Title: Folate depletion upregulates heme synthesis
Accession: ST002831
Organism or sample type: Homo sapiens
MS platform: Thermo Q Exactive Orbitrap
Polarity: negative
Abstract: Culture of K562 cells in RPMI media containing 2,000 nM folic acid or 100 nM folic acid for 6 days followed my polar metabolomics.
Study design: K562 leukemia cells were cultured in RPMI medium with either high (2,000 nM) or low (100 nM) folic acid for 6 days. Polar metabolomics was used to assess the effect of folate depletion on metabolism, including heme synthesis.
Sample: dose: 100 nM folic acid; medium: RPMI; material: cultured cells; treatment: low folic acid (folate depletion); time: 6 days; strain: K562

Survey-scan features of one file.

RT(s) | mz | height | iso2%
401 | 227.067 | 9.8e4 | -
401 | 270.062 | 9.7e4 | -
401 | 267.062 | 9.5e4 | -
401 | 256.236 | 9.1e4 | -
401 | 275.957 | 8.4e4 | -
401 | 601.037 | 8.3e4 | -
401 | 297.026 | 7.7e4 | -
403 | 265.002 | 6.5e5 | -
403 | 128.011 | 5.2e5 | -
403 | 343.031 | 4.7e5 | -
403 | 142.998 | 4.3e5 | -
403 | 607.053 | 3.3e5 | 4
403 | 256.046 | 3.2e5 | -
403 | 71.014 | 2.6e5 | -
403 | 321.046 | 2.3e5 | -
403 | 152.983 | 2.2e5 | -
403 | 88.004 | 2.0e5 | -
403 | 230.067 | 1.8e5 | -
403 | 398.113 | 1.4e5 | -
403 | 229.035 | 1.4e5 | -
403 | 396.031 | 1.2e5 | -
403 | 113.024 | 1.1e5 | -
403 | 273.025 | 9.5e4 | -
403 | 264.072 | 9.4e4 | -
403 | 269.029 | 8.5e4 | -
404 | 241.046 | 1.1e5 | -
405 | 309.036 | 6.2e5 | 2
405 | 247.046 | 5.6e5 | -
405 | 151.999 | 5.4e5 | -
405 | 345.046 | 4.0e5 | -
405 | 76.970 | 4.0e5 | -
405 | 347.062 | 3.1e5 | -
405 | 346.041 | 2.4e5 | -
405 | 101.024 | 2.3e5 | -
405 | 317.051 | 2.2e5 | -
405 | 370.041 | 2.2e5 | -
405 | 189.040 | 2.1e5 | -
405 | 360.057 | 2.0e5 | -
405 | 237.061 | 1.3e5 | -
405 | 232.046 | 1.2e5 | -
405 | 243.062 | 1.1e5 | -
405 | 324.036 | 9.6e4 | -
405 | 389.072 | 9.5e4 | -
405 | 403.069 | 9.2e4 | -
405 | 242.067 | 9.0e4 | -
405 | 306.076 | 8.8e4 | -
405 | 331.050 | 8.5e4 | -
405 | 350.072 | 7.5e4 | -
406 | 253.046 | 5.7e5 | -
406 | 240.015 | 2.6e5 | -
406 | 325.184 | 8.1e4 | -
407 | 208.054 | 2.7e5 | -
407 | 141.007 | 2.0e5 | -
407 | 260.077 | 1.6e5 | -
407 | 257.030 | 1.6e5 | -
407 | 220.178 | 1.3e5 | -
407 | 112.040 | 1.2e5 | -
407 | 341.062 | 1.1e5 | -
407 | 329.099 | 1.0e5 | -
407 | 317.062 | 9.7e4 | -
407 | 227.202 | 9.7e4 | -
407 | 280.067 | 8.7e4 | -
407 | 383.043 | 8.4e4 | -
407 | 259.076 | 8.3e4 | -
407 | 387.057 | 8.1e4 | -
409 | 173.026 | 2.9e5 | -
409 | 224.028 | 2.5e5 | -
409 | 155.006 | 2.1e5 | -
409 | 343.078 | 1.9e5 | -
409 | 247.009 | 1.7e5 | -
409 | 297.073 | 1.4e5 | -
409 | 117.019 | 1.4e5 | -
409 | 223.046 | 1.2e5 | -
409 | 292.030 | 1.0e5 | -
409 | 307.026 | 8.9e4 | -
409 | 163.025 | 8.9e4 | -
409 | 299.088 | 8.9e4 | -
409 | 316.039 | 8.6e4 | -
409 | 248.973 | 8.5e4 | -
409 | 291.053 | 7.7e4 | -
409 | 224.020 | 7.5e4 | -
410 | 242.030 | 1.4e5 | -
411 | 171.041 | 3.1e5 | -
411 | 193.035 | 2.7e5 | -
411 | 120.012 | 1.7e5 | -
411 | 270.030 | 1.3e5 | 43
411 | 101.061 | 1.2e5 | -
411 | 161.045 | 1.0e5 | -
411 | 333.093 | 9.4e4 | -
411 | 138.020 | 8.5e4 | -
411 | 281.248 | 7.2e4 | -
414 | 271.026 | 6.1e5 | -
414 | 315.036 | 5.6e5 | -
414 | 72.993 | 3.5e5 | -
414 | 320.062 | 2.5e5 | -
414 | 255.062 | 1.6e5 | -
414 | 245.011 | 1.5e5 | -
414 | 88.040 | 1.2e5 | -
414 | 271.057 | 1.1e5 | -
414 | 178.982 | 9.8e4 | -
414 | 212.056 | 9.6e4 | -
414 | 307.048 | 8.8e4 | -
414 | 157.025 | 8.4e4 | -
416 | 162.041 | 3.0e5 | -
416 | 153.019 | 2.6e5 | -
416 | 373.089 | 2.2e5 | -
416 | 147.030 | 2.0e5 | -
416 | 234.025 | 1.9e5 | -
416 | 179.010 | 1.2e5 | -
416 | 170.046 | 1.2e5 | -
416 | 288.036 | 1.1e5 | -
416 | 256.959 | 8.9e4 | -
416 | 394.051 | 8.9e4 | -
416 | 204.051 | 8.0e4 | -
418 | 184.036 | 7.0e5 | -
418 | 417.068 | 3.9e5 | -
418 | 96.009 | 2.4e5 | -
418 | 213.051 | 2.0e5 | -
418 | 218.047 | 1.8e5 | -
418 | 206.018 | 1.4e5 | -
418 | 285.025 | 1.2e5 | -
418 | 275.021 | 8.8e4 | -
418 | 209.020 | 8.7e4 | -
418 | 177.092 | 7.6e4 | -
418 | 297.036 | 7.3e4 | -
419 | 329.051 | 8.7e4 | -
420 | 122.085 | 3.8e5 | -
420 | 270.073 | 2.9e5 | -
420 | 168.030 | 2.4e5 | -
420 | 241.046 | 1.5e5 | -
420 | 179.994 | 1.4e5 | -
420 | 255.051 | 1.3e5 | -
420 | 235.121 | 1.1e5 | -
420 | 400.088 | 9.9e4 | -
420 | 108.009 | 9.2e4 | -
420 | 74.025 | 8.1e4 | -
420 | 240.062 | 7.6e4 | -
420 | 435.089 | 7.3e4 | -
421 | 382.042 | 7.2e5 | -
421 | 329.062 | 1.4e5 | -
422 | 263.040 | 7.0e5 | -
422 | 134.046 | 4.2e5 | -
422 | 362.073 | 2.8e5 | -
422 | 244.046 | 1.8e5 | -
422 | 190.517 | 1.5e5 | -
422 | 334.058 | 1.3e5 | -
422 | 363.057 | 1.2e5 | -
422 | 309.046 | 7.8e4 | -
422 | 270.062 | 7.6e4 | -
423 | 267.062 | 7.7e4 | -
424 | 313.020 | 3.1e5 | -
424 | 221.066 | 2.0e5 | -
424 | 313.056 | 1.8e5 | -
424 | 383.045 | 1.3e5 | -
424 | 413.036 | 1.3e5 | -
424 | 361.089 | 7.8e4 | -
424 | 187.097 | 7.3e4 | -
427 | 218.030 | 3.6e5 | -
427 | 294.993 | 3.0e5 | -
427 | 85.029 | 1.7e5 | -
427 | 374.073 | 1.5e5 | -
427 | 212.068 | 1.4e5 | -
427 | 268.057 | 7.7e4 | -
428 | 388.052 | 1.3e5 | -
429 | 254.030 | 4.5e5 | -
429 | 385.041 | 3.4e5 | -
429 | 198.041 | 2.6e5 | -
429 | 265.056 | 1.3e5 | -
429 | 140.035 | 1.1e5 | -
429 | 274.065 | 1.1e5 | -
429 | 186.004 | 9.5e4 | -
429 | 372.971 | 9.1e4 | -
431 | 177.040 | 4.0e5 | -
431 | 210.041 | 3.2e5 | -
431 | 122.967 | 1.0e5 | -
431 | 430.071 | 1.0e5 | -
431 | 73.029 | 8.6e4 | -
431 | 293.997 | 7.6e4 | -
432 | 366.068 | 1.4e5 | -
433 | 99.020 | 6.8e5 | -
433 | 239.019 | 4.4e5 | -
433 | 182.046 | 2.0e5 | -
433 | 784.154 | 2.0e5 | -
433 | 173.009 | 1.9e5 | -
433 | 131.046 | 1.9e5 | -
433 | 348.057 | 1.4e5 | -
433 | 96.977 | 1.2e5 | -
433 | 164.992 | 9.1e4 | -
433 | 171.030 | 7.6e4 | -
434 | 275.088 | 1.7e5 | -
434 | 229.035 | 1.5e5 | -
434 | 364.081 | 9.5e4 | -
435 | 429.067 | 4.8e5 | -
435 | 297.073 | 2.3e5 | -
435 | 220.046 | 1.4e5 | -
435 | 391.571 | 1.2e5 | -
435 | 284.041 | 1.0e5 | -
435 | 175.036 | 9.5e4 | -
435 | 87.045 | 7.8e4 | -
435 | 314.051 | 7.6e4 | -
